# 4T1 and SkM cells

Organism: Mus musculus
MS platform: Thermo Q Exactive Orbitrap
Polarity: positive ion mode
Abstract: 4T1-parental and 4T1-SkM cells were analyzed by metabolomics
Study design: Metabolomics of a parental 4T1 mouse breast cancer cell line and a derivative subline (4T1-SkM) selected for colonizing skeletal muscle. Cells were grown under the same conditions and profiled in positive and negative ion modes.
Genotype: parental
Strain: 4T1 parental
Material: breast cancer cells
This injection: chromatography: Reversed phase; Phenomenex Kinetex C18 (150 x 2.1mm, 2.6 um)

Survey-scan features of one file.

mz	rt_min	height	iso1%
110.522	0.03	3.5e5	-
81.014	0.03	1.9e4	-
108.958	0.03	1.6e4	-
273.954	0.06	2.7e4	-
146.053	0.06	1.6e4	-
112.519	0.06	2.3e4	-
277.965	0.06	1.8e4	-
96.526	0.06	1.7e4	-
103.039	0.07	1.8e4	-
116.966	0.07	1.5e4	-
119.085	0.07	1.4e4	-
110.522	0.08	3.5e5	-
142.961	0.08	2.2e4	-
140.068	0.08	1.6e4	-
187.096	0.09	2.1e4	-
76.076	0.09	1.5e4	-
302.914	0.09	1.7e4	-
215.983	0.10	2.3e4	-
108.958	0.10	1.4e4	-
110.522	0.11	3.5e5	-
209.946	0.11	2.1e4	-
142.034	0.11	2.0e4	-
187.960	0.11	1.9e4	-
175.036	0.11	1.8e4	-
160.973	0.11	1.8e4	-
160.984	0.11	1.7e4	-
97.065	0.11	1.7e4	-
225.185	0.11	1.7e4	-
226.159	0.11	1.7e4	-
117.935	0.12	1.8e4	-
85.040	0.12	1.7e4	-
113.096	0.12	1.7e4	-
154.086	0.12	1.6e4	-
209.042	0.13	2.4e4	-
170.958	0.13	2.0e4	-
201.148	0.13	1.9e4	-
215.164	0.13	1.8e4	-
112.520	0.13	3.9e4	-
183.985	0.13	3.4e4	-
201.972	0.13	2.2e4	-
141.014	0.13	2.1e4	-
139.048	0.13	1.9e4	-
176.953	0.13	1.6e4	-
125.038	0.13	1.5e4	-
172.133	0.14	2.4e4	-
129.054	0.14	2.3e4	-
142.967	0.14	2.0e4	-
121.072	0.14	1.7e4	-
192.976	0.14	1.4e4	-
224.988	0.14	2.2e4	-
155.987	0.14	2.0e4	-
104.008	0.14	1.8e4	-
114.016	0.15	1.6e4	-
146.039	0.16	1.9e4	-
118.967	0.16	1.6e4	-
129.054	0.16	2.2e4	-
81.014	0.16	2.1e4	-
90.020	0.16	1.8e4	-
131.997	0.16	1.7e4	-
132.976	0.16	1.6e4	-
331.915	0.17	2.2e4	-
106.023	0.17	1.9e4	-
124.112	0.17	1.7e4	-
267.268	0.17	1.4e4	-
97.029	0.17	2.4e4	-
226.159	0.17	2.1e4	-
284.266	0.17	2.0e4	-
94.521	0.17	1.7e4	-
110.522	0.18	3.1e5	-
130.522	0.18	2.4e4	-
83.038	0.18	2.0e4	-
118.065	0.18	1.9e4	-
86.026	0.19	2.1e4	-
172.097	0.19	2.0e4	-
152.071	0.19	1.7e4	-
225.148	0.19	1.5e4	-
146.053	0.19	1.7e4	-
90.008	0.20	2.5e4	-
142.991	0.20	2.0e4	-
177.007	0.20	2.0e4	-
135.117	0.20	1.8e4	-
111.092	0.20	1.6e4	-
110.522	0.21	3.2e5	-
104.107	0.21	2.8e4	-
159.965	0.21	2.4e4	-
241.179	0.21	2.4e4	-
129.054	0.21	2.2e4	-
186.118	0.21	2.2e4	-
127.972	0.21	2.0e4	-
120.081	0.21	2.0e4	-
184.003	0.21	1.9e4	-
215.164	0.21	1.8e4	-
126.091	0.21	1.8e4	-
178.086	0.21	1.7e4	-
152.036	0.21	1.5e4	-
140.002	0.21	2.3e4	-
113.096	0.21	2.0e4	-
152.016	0.21	1.4e4	-
114.558	0.22	1.8e4	-
193.028	0.24	2.0e4	-
